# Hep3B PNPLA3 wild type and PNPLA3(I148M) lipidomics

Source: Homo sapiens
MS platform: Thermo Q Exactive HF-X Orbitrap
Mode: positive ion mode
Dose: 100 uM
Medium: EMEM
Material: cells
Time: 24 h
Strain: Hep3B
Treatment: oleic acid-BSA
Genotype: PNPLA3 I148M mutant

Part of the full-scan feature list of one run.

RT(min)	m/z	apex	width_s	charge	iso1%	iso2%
9.64	924.2695	8.3e5	7	1	88	69
9.66	830.5693	6.6e6	15	1	50	-
9.67	834.5276	4.7e6	9	1	57	17
9.69	734.5717	5.6e5	15	1	62	-
9.70	788.5223	2.4e6	8	1	51	15
9.70	775.5729	8.2e5	28	-	-	-
9.70	798.5632	5.7e5	15	-	-	-
9.70	649.5179	5.6e5	7	-	-	-
9.72	876.5597	6.7e6	6	1	53	17
9.72	599.5033	6.1e6	6	1	44	10
9.72	1227.7571	5.9e6	7	1	67	23
9.72	859.5333	2.2e6	5	1	58	-
9.72	721.5861	1.5e6	13	1	43	-
9.72	1040.6732	1.3e6	8	1	68	40
9.72	881.5152	1.2e6	5	1	42	-
9.73	1244.7836	2.4e6	6	1	70	31
9.73	1249.7392	2.1e6	6	1	73	25
9.75	818.5080	9.8e5	12	1	36	-
9.75	780.6383	6.3e5	16	-	-	-
9.75	325.2735	6.1e5	11	-	-	-
9.75	736.5465	5.7e5	13	-	-	-
9.75	778.5622	5.6e5	6	-	-	-
9.75	597.4881	5.5e5	10	-	-	-
9.76	802.5352	6.4e6	13	1	52	-
9.76	688.4912	1.3e6	17	1	64	29
9.76	724.7974	9.7e5	14	-	-	-
9.76	736.3459	9.5e5	14	-	-	-
9.76	888.4958	6.1e5	10	1	43	-
9.76	694.8841	5.9e5	13	-	-	-
9.78	768.4931	1.6e6	15	1	51	17
9.78	750.5634	1.4e6	13	1	44	-
9.78	799.5492	5.8e5	8	-	-	-
9.78	684.2946	5.8e5	8	-	-	-
9.79	339.2892	3.9e6	12	1	29	-
9.79	840.5740	3.8e6	8	1	48	18
9.79	816.5740	2.1e6	9	1	51	-
9.79	363.2891	1.3e6	7	1	24	-
9.79	823.5493	1.0e6	6	1	36	-
9.79	214.4756	6.7e5	6	-	-	-
9.81	774.5694	1.6e6	25	-	-	-
9.81	387.2890	1.4e6	8	1	27	-
9.81	766.5949	6.7e5	15	1	63	-
9.81	767.5409	5.9e5	8	-	-	-
9.82	856.5849	3.2e6	18	1	60	21
9.82	852.5594	2.8e6	6	1	40	-
9.82	734.5492	6.4e5	14	-	-	-
9.84	907.5304	6.0e6	6	1	54	14
9.84	1615.0788	7.0e5	6	1	96	63
9.84	838.5576	5.4e5	10	1	48	-
9.85	549.4873	2.0e6	18	1	45	-
9.85	1787.1173	1.8e6	4	1	92	47
9.85	923.4964	1.1e6	7	1	51	-
9.85	708.5544	6.5e5	16	-	-	-
9.85	826.5948	6.2e5	10	1	64	-
9.87	929.5122	8.6e5	8	1	50	-
9.91	784.5125	2.6e6	8	1	51	14
9.91	734.4970	2.0e6	10	1	45	-
9.91	776.5785	1.5e6	45	1	43	-
9.93	792.5536	3.9e6	15	1	50	-
9.93	720.4957	1.3e6	8	1	63	21
9.93	928.5923	7.8e5	5	1	54	-
9.94	724.6033	1.4e6	23	1	30	-
9.94	271.1515	6.5e5	20	-	-	-
9.96	719.5703	2.4e6	8	1	43	-
10.00	714.5056	2.2e6	17	1	42	-
10.02	778.5354	6.6e6	30	-	-	-
10.02	878.5749	2.3e6	6	1	43	19
10.02	601.5187	2.1e6	6	1	41	-
10.02	750.5084	1.7e6	9	1	47	-
10.02	764.5488	1.0e6	13	1	49	-
10.02	861.5478	7.2e5	6	1	45	-
10.02	352.2456	5.8e5	26	-	-	-
10.04	832.5109	7.9e5	7	1	56	-
10.06	715.5745	7.5e6	15	1	43	11
10.06	760.5126	3.8e6	11	1	39	-
10.06	818.5692	3.8e6	14	1	52	14
10.06	575.5032	3.7e6	17	-	-	-
10.06	779.5395	3.3e6	32	-	-	-
10.06	756.6342	6.0e5	12	-	-	-
10.06	737.5558	5.7e5	11	-	-	-
10.06	800.5891	5.4e5	17	-	-	-
10.06	577.5104	5.2e5	7	-	-	-
10.08	774.2153	9.1e5	14	-	-	-
10.08	786.9700	7.9e5	14	-	-	-
10.09	747.5173	8.2e5	15	1	38	-
10.09	825.5940	7.4e5	10	-	-	-
10.09	794.5069	5.8e5	26	-	-	-
10.09	786.6002	5.3e5	53	-	-	-
10.11	1041.7039	4.8e6	7	1	58	23
10.11	1006.6677	2.4e6	7	1	56	20
10.11	264.2684	6.4e5	6	-	-	-
10.13	1046.6591	5.5e6	7	1	55	18
10.13	520.5086	2.7e6	7	1	38	10
10.13	818.5080	1.8e6	12	-	-	-
10.13	836.5429	8.9e5	8	1	48	-
10.13	752.5781	6.3e5	14	-	-	-
10.14	870.5231	5.3e5	14	-	-	-
10.15	776.5217	3.2e6	9	1	53	-
10.15	824.5910	1.3e6	13	-	-	-
10.15	282.2790	6.0e5	54	-	-	-
10.17	524.5037	9.3e5	9	-	-	-
10.17	814.5589	7.3e5	6	-	-	-
10.20	576.5065	1.4e6	16	-	-	-
10.20	806.4983	1.1e6	15	1	50	-
10.20	792.5388	7.2e5	6	-	-	-
10.20	896.5395	5.7e5	11	1	56	-
10.22	597.4878	2.1e6	7	1	42	-
10.22	760.4876	1.4e6	6	1	58	-
10.22	786.5311	1.3e6	5	-	-	-
10.22	813.3094	9.3e5	10	-	-	-
10.22	799.9131	9.1e5	12	-	-	-
10.23	847.6014	1.3e6	6	1	38	-
10.23	824.5439	8.9e5	14	1	76	-
10.23	1544.0705	8.5e5	12	1	98	-
10.23	341.3051	7.3e5	7	-	-	-
10.23	964.5256	6.1e5	12	-	-	-
10.24	570.5469	2.0e6	6	1	40	-
10.24	844.5260	2.0e6	13	1	51	30
10.24	850.6053	1.6e6	11	1	48	20
10.24	842.5891	1.6e6	7	1	53	-
10.24	840.5766	1.2e6	6	1	60	-
10.26	707.6058	5.2e6	16	-	-	-
10.26	806.6402	1.1e6	14	1	48	-
10.26	884.6083	8.4e5	5	1	56	-
10.26	389.3047	7.1e5	6	-	-	-
10.28	866.5900	1.8e6	8	1	51	-
10.28	721.5481	1.2e6	17	-	-	-
10.28	385.2735	9.5e5	9	1	30	-
10.28	758.6771	5.7e5	16	-	-	-
10.28	745.6969	5.4e5	17	-	-	-
10.28	790.5904	5.3e5	53	-	-	-
10.28	1502.0243	5.3e5	6	1	82	64
10.29	729.6612	5.9e6	16	1	40	-
10.29	664.5274	2.3e6	18	1	43	15
10.29	810.5808	1.1e6	15	-	-	-
10.29	722.5696	7.6e5	24	-	-	-
10.29	367.3206	7.4e5	8	-	-	-
10.31	743.6761	1.0e6	16	-	-	-
10.31	878.5740	9.9e5	8	1	45	-
10.31	1482.0507	6.8e5	6	-	-	-
10.32	786.5016	4.8e6	8	1	55	-
10.32	1570.0826	1.2e6	7	1	84	67
10.32	790.5338	1.1e6	13	-	-	-
10.32	702.5351	1.1e6	88	-	-	-
10.32	731.6866	1.0e6	15	-	-	-
10.32	808.4859	7.2e5	7	-	-	-
10.32	1520.0686	6.2e5	7	1	92	50
10.33	623.5032	6.0e6	8	1	46	-
10.33	313.2735	3.7e6	9	1	25	-
10.33	766.5601	2.9e6	8	1	57	-
10.33	708.6093	2.5e6	15	1	26	-
10.33	601.5188	2.3e6	11	1	34	-
10.33	1528.0372	2.2e6	6	1	92	55
10.33	749.5329	2.2e6	8	1	35	-
10.33	696.4958	1.4e6	6	1	39	-
10.33	708.5537	1.4e6	19	1	42	-
10.33	771.5155	9.4e5	6	-	-	-
10.33	802.4733	6.3e5	8	-	-	-
10.33	607.3912	5.5e5	12	-	-	-
10.35	1050.6938	3.2e6	7	1	62	23
10.37	833.5886	3.1e6	13	-	-	-
10.37	532.4700	2.5e6	8	1	42	-
10.37	1539.0629	1.6e6	6	1	69	44
10.37	822.5277	1.1e6	8	1	43	-
10.37	1072.6756	5.8e5	9	1	63	-
10.37	723.5737	5.2e5	15	-	-	-
10.38	902.5749	4.8e6	6	1	54	-
10.38	625.5189	4.8e6	5	1	44	-
10.38	492.4774	3.7e6	7	1	38	-
10.38	510.4881	2.8e6	7	1	34	-
10.38	805.5549	1.8e6	12	-	-	-
10.38	885.5482	1.6e6	5	1	55	-
10.38	384.3257	8.2e5	18	-	-	-
10.38	744.6983	8.0e5	17	-	-	-
10.39	702.6511	7.5e6	15	-	-	-
10.39	726.5064	1.8e6	8	1	51	-
10.39	790.5639	8.8e5	3	1	60	-
10.39	386.3413	7.8e5	14	-	-	-
10.41	727.6705	1.2e6	15	1	53	-
10.42	666.6586	5.6e6	13	-	-	-
10.42	862.6255	1.8e6	21	1	55	29
10.42	882.6011	8.9e5	12	-	-	-
10.44	904.5901	6.6e6	7	1	60	17
10.44	627.5345	5.6e6	6	1	50	12
10.44	887.5632	2.0e6	7	1	67	18
10.44	755.5574	1.8e6	9	-	-	-
10.44	691.5742	1.7e6	11	1	54	-
10.44	816.5501	1.2e6	9	1	54	-
10.44	909.5455	6.2e5	6	-	-	-
10.44	700.6368	5.5e5	14	-	-	-
10.45	709.6914	6.9e5	12	-	-	-
10.45	702.5063	6.2e5	9	-	-	-
10.45	928.5917	5.2e5	5	-	-	-
10.47	819.5111	1.1e6	13	-	-	-
10.48	734.5689	2.3e6	8	1	33	-
10.48	750.5649	1.9e6	9	1	48	-
10.48	690.5402	1.8e6	13	1	52	-
10.48	667.6602	1.4e6	16	-	-	-
10.48	836.5925	1.1e6	9	-	-	-
10.48	1550.0886	1.0e6	3	1	97	-
